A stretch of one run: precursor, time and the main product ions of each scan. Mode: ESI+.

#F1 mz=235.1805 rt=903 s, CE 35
ABUNDANT [>40%]: m/z 87.054 86.069
LOW ABUNDANCE [<10%]: m/z 166.153

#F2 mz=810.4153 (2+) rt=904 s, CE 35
ABUNDANT [>40%]: m/z 737.115 736.381 680.497 679.844
LESS ABUNDANT [10-40%]: m/z 1221.456 1165.519 1164.397 1065.446 802.097 788.091 722.625 666.578 665.831
LOW ABUNDANCE [<10%]: m/z 1222.553 1066.370 994.406 801.483 793.259

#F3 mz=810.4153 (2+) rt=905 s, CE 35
ABUNDANT [>40%]: m/z 802.129 736.716 680.163
LESS ABUNDANT [10-40%]: m/z 1165.501 1164.417 788.193 737.496 723.122 681.031 666.204
LOW ABUNDANCE [<10%]: m/z 1222.474 1221.481 1166.513 1066.455 1065.423 793.519 788.953 722.454

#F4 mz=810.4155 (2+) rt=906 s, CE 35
ABUNDANT [>40%]: m/z 736.562 680.013
LESS ABUNDANT [10-40%]: m/z 1165.457 1164.421 801.837 788.617 737.504 681.052 666.060
LOW ABUNDANCE [<10%]: m/z 1222.430 1221.457 1066.470 1065.420 793.128 787.807 727.770 723.224 722.434

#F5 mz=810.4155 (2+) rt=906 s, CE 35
ABUNDANT [>40%]: m/z 802.211 736.733 680.368
LESS ABUNDANT [10-40%]: m/z 1165.439 1164.458 788.497 737.488 722.799 666.464
LOW ABUNDANCE [<10%]: m/z 1222.526 1221.512 1166.428 1066.391 1065.324 803.008 793.681 736.107 665.808

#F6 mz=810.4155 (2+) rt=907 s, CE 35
ABUNDANT [>40%]: m/z 737.053 736.386 680.465 679.844
LESS ABUNDANT [10-40%]: m/z 1221.449 1165.493 1164.423 1065.457 801.755 793.476 788.099 722.646 665.907
LOW ABUNDANCE [<10%]: m/z 1166.418 1066.440 737.969 727.932 666.627

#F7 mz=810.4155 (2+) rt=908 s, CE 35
ABUNDANT [>40%]: m/z 802.136 737.025 680.125
LESS ABUNDANT [10-40%]: m/z 1165.482 1164.474 788.684 736.262 723.129 680.989 666.233
LOW ABUNDANCE [<10%]: m/z 1222.509 1221.505 1166.463 1066.469 1065.407 793.522 722.348 666.924

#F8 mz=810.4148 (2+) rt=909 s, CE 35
ABUNDANT [>40%]: m/z 737.014 736.297 679.761
LESS ABUNDANT [10-40%]: m/z 1221.489 1165.493 1164.496 1065.399 801.710 788.068 737.929 723.109 681.107 680.418 666.398 665.774
LOW ABUNDANCE [<10%]: m/z 1222.540 994.370 722.357

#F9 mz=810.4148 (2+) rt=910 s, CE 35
ABUNDANT [>40%]: m/z 802.245 736.803 680.214
LESS ABUNDANT [10-40%]: m/z 1165.436 1164.408 788.505 737.537 722.721 681.003 666.490
LOW ABUNDANCE [<10%]: m/z 1223.430 1222.469 1221.536 1166.466 1066.521 1065.470 802.928 793.687

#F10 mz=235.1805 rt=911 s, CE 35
ABUNDANT [>40%]: m/z 86.036
LOW ABUNDANCE [<10%]: m/z 87.055

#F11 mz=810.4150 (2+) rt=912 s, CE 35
ABUNDANT [>40%]: m/z 802.498 737.063 680.597
LESS ABUNDANT [10-40%]: m/z 1222.549 1165.509 1164.520 801.836 788.488 736.423 722.776 679.933 666.233
LOW ABUNDANCE [<10%]: m/z 1221.438 1166.453 1066.368 1065.400 995.428 793.620

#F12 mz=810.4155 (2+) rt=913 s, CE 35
ABUNDANT [>40%]: m/z 737.058 736.400 680.060
LESS ABUNDANT [10-40%]: m/z 1221.470 1165.470 1164.487 1065.370 802.464 801.721 788.095 723.031 722.337 681.118 666.096
LOW ABUNDANCE [<10%]: m/z 1222.526 1066.388 793.670 738.047

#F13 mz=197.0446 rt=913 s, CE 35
ABUNDANT [>40%]: m/z 151.007
LESS ABUNDANT [10-40%]: m/z 122.984
LOW ABUNDANCE [<10%]: m/z 178.995 133.088

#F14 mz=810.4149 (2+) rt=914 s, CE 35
ABUNDANT [>40%]: m/z 736.914 736.280 680.044
LESS ABUNDANT [10-40%]: m/z 1221.491 1165.480 1164.412 1065.398 801.751 788.128 737.561 722.598 681.064 665.776
LOW ABUNDANCE [<10%]: m/z 1166.565 1066.418 793.745 792.998 666.410

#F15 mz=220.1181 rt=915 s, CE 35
ABUNDANT [>40%]: m/z 202.026 89.998
LESS ABUNDANT [10-40%]: m/z 203.101 184.073
LOW ABUNDANCE [<10%]: m/z 177.982 175.074 174.111 116.044

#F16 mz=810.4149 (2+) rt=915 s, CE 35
ABUNDANT [>40%]: m/z 802.451 736.727 680.658
LESS ABUNDANT [10-40%]: m/z 1222.464 1165.458 1164.455 801.736 788.238 737.503 722.723 679.910 666.175
LOW ABUNDANCE [<10%]: m/z 1221.486 1166.512 1066.435 1065.401 789.083 736.091

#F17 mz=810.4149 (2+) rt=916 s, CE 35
ABUNDANT [>40%]: m/z 737.082 736.290 680.056
LESS ABUNDANT [10-40%]: m/z 1221.489 1165.460 1164.472 1065.430 801.760 788.527 787.823 723.051 681.085 666.536 665.895
LOW ABUNDANCE [<10%]: m/z 1222.527 1066.586 793.206 722.346

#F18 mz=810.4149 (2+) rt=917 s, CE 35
ABUNDANT [>40%]: m/z 736.589
LESS ABUNDANT [10-40%]: m/z 1165.477 1164.437 801.819 788.593 737.629 722.599 680.496 679.786 666.106
LOW ABUNDANCE [<10%]: m/z 1222.601 1221.452 1166.472 1065.385 802.505 793.606 787.793 681.437

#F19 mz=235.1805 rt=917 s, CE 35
ABUNDANT [>40%]: m/z 87.091 86.078
LOW ABUNDANCE [<10%]: m/z 166.148

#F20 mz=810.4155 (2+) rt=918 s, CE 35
ABUNDANT [>40%]: m/z 737.073 736.351 680.491 679.815
LESS ABUNDANT [10-40%]: m/z 1221.465 1165.463 1164.413 1065.419 801.991 793.516 788.488 787.815 722.448 666.512 665.797
LOW ABUNDANCE [<10%]: m/z 1222.566 1066.425 723.158

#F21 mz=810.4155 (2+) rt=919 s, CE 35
ABUNDANT [>40%]: m/z 801.914 737.063 736.314 680.033
LESS ABUNDANT [10-40%]: m/z 1221.475 1165.588 1164.416 1065.372 788.097 723.125 722.297 681.059 666.089
LOW ABUNDANCE [<10%]: m/z 1222.532 1066.426 994.332 793.618 788.892

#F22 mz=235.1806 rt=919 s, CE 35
ABUNDANT [>40%]: m/z 87.062 86.050
LOW ABUNDANCE [<10%]: m/z 166.071

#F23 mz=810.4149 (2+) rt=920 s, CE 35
ABUNDANT [>40%]: m/z 736.551 679.996
LESS ABUNDANT [10-40%]: m/z 1165.460 1164.429 801.867 787.798 737.639 722.592 680.879 666.050
LOW ABUNDANCE [<10%]: m/z 1222.618 1221.381 1066.443 1065.399 994.348 793.122 788.687 727.662

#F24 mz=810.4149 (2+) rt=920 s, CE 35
ABUNDANT [>40%]: m/z 736.558
LESS ABUNDANT [10-40%]: m/z 1165.505 1164.430 801.821 788.624 787.825 737.521 722.626 680.609 679.774 666.021
LOW ABUNDANCE [<10%]: m/z 1222.519 1221.526 1066.442 1065.391 802.523 793.181 667.004

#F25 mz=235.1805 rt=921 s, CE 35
ABUNDANT [>40%]: m/z 86.030
LOW ABUNDANCE [<10%]: m/z 87.055

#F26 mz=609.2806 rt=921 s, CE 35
ABUNDANT [>40%]: m/z 449.243 448.265 398.228 397.237
LESS ABUNDANT [10-40%]: m/z 578.265 437.185 436.254 366.204 195.052
LOW ABUNDANCE [<10%]: m/z 593.202 592.282 577.318 369.191 368.279 365.237 236.142 196.132

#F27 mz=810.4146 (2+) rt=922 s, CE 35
ABUNDANT [>40%]: m/z 737.111 736.378 680.500 679.795
LESS ABUNDANT [10-40%]: m/z 1221.500 1165.461 1164.488 1065.415 801.719 787.813 723.151 722.373 666.100
LOW ABUNDANCE [<10%]: m/z 1222.540 994.396 793.186 789.082 788.430

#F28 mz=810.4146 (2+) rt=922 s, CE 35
ABUNDANT [>40%]: m/z 801.902 737.094 736.334 680.521 679.793
LESS ABUNDANT [10-40%]: m/z 1221.400 1165.446 1164.405 1065.456 788.525 787.769 738.082 723.160 722.378 666.101
LOW ABUNDANCE [<10%]: m/z 1222.496 1066.450 793.561

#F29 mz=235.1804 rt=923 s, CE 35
ABUNDANT [>40%]: m/z 86.062
LOW ABUNDANCE [<10%]: m/z 87.109

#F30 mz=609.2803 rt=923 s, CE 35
ABUNDANT [>40%]: m/z 449.260 448.362 398.257 397.227
LESS ABUNDANT [10-40%]: m/z 578.365 577.761 437.189 369.238 366.260 195.049
LOW ABUNDANCE [<10%]: m/z 592.321 436.163 368.241 365.347 236.127 196.159

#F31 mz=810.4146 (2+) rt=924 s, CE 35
ABUNDANT [>40%]: m/z 737.042 736.376 680.024
LESS ABUNDANT [10-40%]: m/z 1221.574 1165.412 1164.386 1065.424 801.871 793.161 788.035 722.536 681.044 666.050
LOW ABUNDANCE [<10%]: m/z 1222.609 1066.449 994.372 737.975 727.661

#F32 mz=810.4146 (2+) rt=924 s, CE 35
ABUNDANT [>40%]: m/z 736.586
LESS ABUNDANT [10-40%]: m/z 1165.461 1164.415 801.832 737.476 722.503 680.567 679.780
LOW ABUNDANCE [<10%]: m/z 1221.478 1065.484 802.559 793.153 788.382 787.781 738.094 723.543 666.550 665.821

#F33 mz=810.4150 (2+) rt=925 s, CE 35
ABUNDANT [>40%]: m/z 737.121 736.351 680.515 679.791
LESS ABUNDANT [10-40%]: m/z 1221.462 1165.462 1164.457 1065.438 801.856 793.585 788.526 787.813 722.626 666.497
LOW ABUNDANCE [<10%]: m/z 1222.594 1066.445 994.447 665.733

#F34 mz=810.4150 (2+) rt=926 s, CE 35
ABUNDANT [>40%]: m/z 736.585 680.056
LESS ABUNDANT [10-40%]: m/z 1164.416 801.741 737.389 722.710 681.134 666.082
LOW ABUNDANCE [<10%]: m/z 1222.515 1221.435 1165.444 1066.443 1065.350 802.481 793.607 788.441 787.779 738.096

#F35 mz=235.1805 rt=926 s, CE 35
ABUNDANT [>40%]: m/z 86.084
LOW ABUNDANCE [<10%]: m/z 87.047

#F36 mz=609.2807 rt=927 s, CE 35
ABUNDANT [>40%]: m/z 449.258 448.214 398.245 397.227
LESS ABUNDANT [10-40%]: m/z 578.279 437.277 436.270 369.187 366.327 195.030
LOW ABUNDANCE [<10%]: m/z 593.239 592.096 577.190 368.213 365.325 237.221 236.152 196.177

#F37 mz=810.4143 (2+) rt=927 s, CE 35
ABUNDANT [>40%]: m/z 737.067 736.285 680.503 679.789
LESS ABUNDANT [10-40%]: m/z 1221.462 1165.484 1164.401 1065.472 801.871 793.166 788.579 787.860 722.539 666.593 665.829
LOW ABUNDANCE [<10%]: m/z 1222.552 1066.399 994.385

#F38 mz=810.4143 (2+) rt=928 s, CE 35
ABUNDANT [>40%]: m/z 737.052 736.400 680.532 679.806
LESS ABUNDANT [10-40%]: m/z 1221.384 1165.532 1164.443 1065.406 802.477 801.742 788.642 787.821 723.130 722.351 665.782
LOW ABUNDANCE [<10%]: m/z 1222.504 738.058 666.437

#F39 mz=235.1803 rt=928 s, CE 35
ABUNDANT [>40%]: m/z 86.031
LOW ABUNDANCE [<10%]: m/z 87.047

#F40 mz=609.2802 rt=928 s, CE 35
ABUNDANT [>40%]: m/z 449.172 448.252 398.225 397.237
LESS ABUNDANT [10-40%]: m/z 578.283 437.234 436.229 366.234 195.081
LOW ABUNDANCE [<10%]: m/z 593.334 592.245 577.399 369.194 368.269 365.236 236.079 196.062

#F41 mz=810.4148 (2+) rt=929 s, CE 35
ABUNDANT [>40%]: m/z 737.110 736.346 680.021
LESS ABUNDANT [10-40%]: m/z 1221.493 1165.476 1164.467 1065.466 801.750 788.488 787.825 722.614 680.929 666.516 665.793
LOW ABUNDANCE [<10%]: m/z 1222.503 1166.527 1066.450 792.978

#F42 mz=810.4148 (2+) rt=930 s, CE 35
ABUNDANT [>40%]: m/z 736.608
LESS ABUNDANT [10-40%]: m/z 1165.518 1164.406 801.894 788.529 737.555 722.656 680.525 679.797
LOW ABUNDANCE [<10%]: m/z 1222.532 1221.427 1065.356 994.368 793.677 787.831 681.619 666.606 665.848

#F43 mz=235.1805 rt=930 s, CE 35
ABUNDANT [>40%]: m/z 86.063
LOW ABUNDANCE [<10%]: m/z 87.038

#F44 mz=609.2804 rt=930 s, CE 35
ABUNDANT [>40%]: m/z 449.221 448.218 398.250 397.226
LESS ABUNDANT [10-40%]: m/z 578.294 437.190 436.301 366.234 195.053
LOW ABUNDANCE [<10%]: m/z 577.469 369.257 368.212 365.224 236.135 196.088

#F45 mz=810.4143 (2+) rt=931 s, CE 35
ABUNDANT [>40%]: m/z 737.057 736.350 680.063
LESS ABUNDANT [10-40%]: m/z 1221.468 1165.576 1164.415 1065.480 801.903 788.068 723.068 722.379 681.050 665.920
LOW ABUNDANCE [<10%]: m/z 1222.457 1066.436 994.481 793.570 666.600

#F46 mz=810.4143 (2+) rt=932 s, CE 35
ABUNDANT [>40%]: m/z 801.838 737.040 736.347 680.030
LESS ABUNDANT [10-40%]: m/z 1221.508 1165.521 1164.491 1065.354 788.610 787.891 723.170 681.035 665.994
LOW ABUNDANCE [<10%]: m/z 1066.426 994.382 802.606 738.015 722.354

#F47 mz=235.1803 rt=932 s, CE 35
ABUNDANT [>40%]: m/z 86.063
LOW ABUNDANCE [<10%]: m/z 87.095

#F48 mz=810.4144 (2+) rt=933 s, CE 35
ABUNDANT [>40%]: m/z 736.524
LESS ABUNDANT [10-40%]: m/z 1165.437 1164.388 801.729 787.808 737.513 722.593 680.533 679.808 666.132
LOW ABUNDANCE [<10%]: m/z 1222.502 1221.500 1166.510 1066.457 1065.398 793.157 788.642 723.589

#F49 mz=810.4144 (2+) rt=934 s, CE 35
ABUNDANT [>40%]: m/z 736.617
LESS ABUNDANT [10-40%]: m/z 1165.482 1164.439 801.815 788.571 787.862 737.596 722.625 680.542 679.851
LOW ABUNDANCE [<10%]: m/z 1222.451 1221.425 1066.415 1065.396 994.377 802.543 666.561 665.818

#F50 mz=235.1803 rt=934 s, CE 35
ABUNDANT [>40%]: m/z 86.057
LOW ABUNDANCE [<10%]: m/z 87.088

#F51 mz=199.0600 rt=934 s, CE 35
ABUNDANT [>40%]: m/z 181.076
LOW ABUNDANCE [<10%]: m/z 158.121

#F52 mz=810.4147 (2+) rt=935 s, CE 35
ABUNDANT [>40%]: m/z 737.113 736.334 680.039
LESS ABUNDANT [10-40%]: m/z 1221.476 1165.460 1164.497 1065.391 801.701 788.039 723.104 680.995 666.656 665.843
LOW ABUNDANCE [<10%]: m/z 1222.527 1166.421 1066.469 793.543 722.299

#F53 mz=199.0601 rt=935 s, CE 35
ABUNDANT [>40%]: m/z 181.034
LESS ABUNDANT [10-40%]: m/z 157.960

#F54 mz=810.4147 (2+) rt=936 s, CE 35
ABUNDANT [>40%]: m/z 736.576 680.044
LESS ABUNDANT [10-40%]: m/z 1165.478 1164.457 801.971 788.060 737.514 722.663 680.883 666.265
LOW ABUNDANCE [<10%]: m/z 1222.469 1221.519 1166.569 1065.411 801.343 794.105 793.194 789.061

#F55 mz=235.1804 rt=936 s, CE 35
ABUNDANT [>40%]: m/z 87.028 86.064
LOW ABUNDANCE [<10%]: m/z 166.162

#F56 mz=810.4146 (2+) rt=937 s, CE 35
ABUNDANT [>40%]: m/z 736.922 736.297 680.566 679.829
LESS ABUNDANT [10-40%]: m/z 1222.459 1221.431 1165.441 1164.442 1065.442 801.794 788.089 737.597 722.619 666.060
LOW ABUNDANCE [<10%]: m/z 1066.344 794.225 793.230 728.245

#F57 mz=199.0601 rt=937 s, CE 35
ABUNDANT [>40%]: m/z 181.018
LESS ABUNDANT [10-40%]: m/z 157.964

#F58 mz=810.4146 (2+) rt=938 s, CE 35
ABUNDANT [>40%]: m/z 736.559
LESS ABUNDANT [10-40%]: m/z 1164.488 801.801 737.543 722.583 680.654 679.827 666.085
LOW ABUNDANCE [<10%]: m/z 1222.557 1221.509 1166.526 1165.447 1066.435 1065.476 802.565 788.503 787.804

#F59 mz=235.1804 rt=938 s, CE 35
ABUNDANT [>40%]: m/z 87.089 86.066
LOW ABUNDANCE [<10%]: m/z 166.048

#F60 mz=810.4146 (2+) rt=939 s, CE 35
ABUNDANT [>40%]: m/z 736.764
LESS ABUNDANT [10-40%]: m/z 1164.518 801.736 788.197 722.600 680.463 679.802 666.080
LOW ABUNDANCE [<10%]: m/z 1222.511 1221.442 1166.455 1165.518 1066.380 1065.233 994.349 793.628 736.092

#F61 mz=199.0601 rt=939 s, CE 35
ABUNDANT [>40%]: m/z 181.035
LESS ABUNDANT [10-40%]: m/z 157.975

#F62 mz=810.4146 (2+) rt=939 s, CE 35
ABUNDANT [>40%]: m/z 736.591
LESS ABUNDANT [10-40%]: m/z 1165.460 1164.446 802.022 788.128 737.481 722.609 680.507 679.804
LOW ABUNDANCE [<10%]: m/z 1222.465 1221.442 1066.486 1065.388 994.456 801.408 793.698 666.564 665.838

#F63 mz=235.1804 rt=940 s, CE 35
ABUNDANT [>40%]: m/z 87.070 86.059
LOW ABUNDANCE [<10%]: m/z 166.181

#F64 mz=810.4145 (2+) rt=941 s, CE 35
ABUNDANT [>40%]: m/z 737.016 736.297 680.480 679.821
LESS ABUNDANT [10-40%]: m/z 1221.528 1165.530 1164.431 1065.420 801.772 788.093 723.241 722.335 666.563 665.815
LOW ABUNDANCE [<10%]: m/z 1222.527 1066.456 994.359 793.592

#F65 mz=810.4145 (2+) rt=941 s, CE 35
ABUNDANT [>40%]: m/z 737.162 736.384 680.643 679.805
LESS ABUNDANT [10-40%]: m/z 1221.498 1165.498 1164.482 1065.430 802.089 788.614 787.811 722.626 666.077
LOW ABUNDANCE [<10%]: m/z 1222.475 1166.446 1066.491 793.897 792.942

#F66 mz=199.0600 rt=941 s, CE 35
ABUNDANT [>40%]: m/z 181.030 157.988

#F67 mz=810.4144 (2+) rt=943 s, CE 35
ABUNDANT [>40%]: m/z 736.626
LESS ABUNDANT [10-40%]: m/z 1165.411 1164.392 801.779 788.039 737.596 722.761 680.568 679.781 666.082
LOW ABUNDANCE [<10%]: m/z 1222.467 1221.446 1166.535 1066.368 1065.431 994.417 793.152

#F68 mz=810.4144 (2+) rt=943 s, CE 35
ABUNDANT [>40%]: m/z 736.571 680.055
LESS ABUNDANT [10-40%]: m/z 1165.437 1164.452 801.877 788.122 737.516 722.614 681.040 666.109
LOW ABUNDANCE [<10%]: m/z 1221.506 1066.502 1065.395 793.561

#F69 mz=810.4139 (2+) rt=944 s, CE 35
ABUNDANT [>40%]: m/z 736.561
LESS ABUNDANT [10-40%]: m/z 1165.479 1164.475 802.081 737.580 680.475 679.852
LOW ABUNDANCE [<10%]: m/z 1222.507 1221.443 1065.389 801.462 793.030 788.513 787.809 722.936 722.335 666.503 665.794

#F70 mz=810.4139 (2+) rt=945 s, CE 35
ABUNDANT [>40%]: m/z 736.557
LESS ABUNDANT [10-40%]: m/z 1165.474 1164.415 801.811 788.014 737.505 680.493 679.839
LOW ABUNDANCE [<10%]: m/z 1222.458 1221.424 1166.573 1065.368 802.480 793.153 723.098 722.362 666.488 665.844

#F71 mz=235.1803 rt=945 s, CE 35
ABUNDANT [>40%]: m/z 86.039

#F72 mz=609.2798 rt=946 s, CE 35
ABUNDANT [>40%]: m/z 449.250 448.196 398.270 397.176
LESS ABUNDANT [10-40%]: m/z 578.286 366.269 365.208 195.094
LOW ABUNDANCE [<10%]: m/z 592.248 577.250 437.182 436.192 369.243 368.211 337.293 236.173 196.129

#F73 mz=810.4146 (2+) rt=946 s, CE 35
ABUNDANT [>40%]: m/z 736.784
LESS ABUNDANT [10-40%]: m/z 1165.467 1164.411 801.899 787.869 736.157 722.629 680.519 679.858 666.114
LOW ABUNDANCE [<10%]: m/z 1222.462 1221.481 1166.521 1066.460 1065.472 994.488 788.577

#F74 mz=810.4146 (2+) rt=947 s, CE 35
ABUNDANT [>40%]: m/z 736.634 680.009
LESS ABUNDANT [10-40%]: m/z 1165.471 1164.435 801.736 788.035 737.614 680.966 666.094
LOW ABUNDANCE [<10%]: m/z 1221.610 1066.453 1065.427 802.485 793.512 736.006 722.567

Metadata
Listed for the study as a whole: Jatropha curcas, blank sample
Acquired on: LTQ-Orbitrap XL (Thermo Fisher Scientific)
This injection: tissue: fruit; isolate: KDRI2022_SE15_JC0004; dev stage: stage 4
Title: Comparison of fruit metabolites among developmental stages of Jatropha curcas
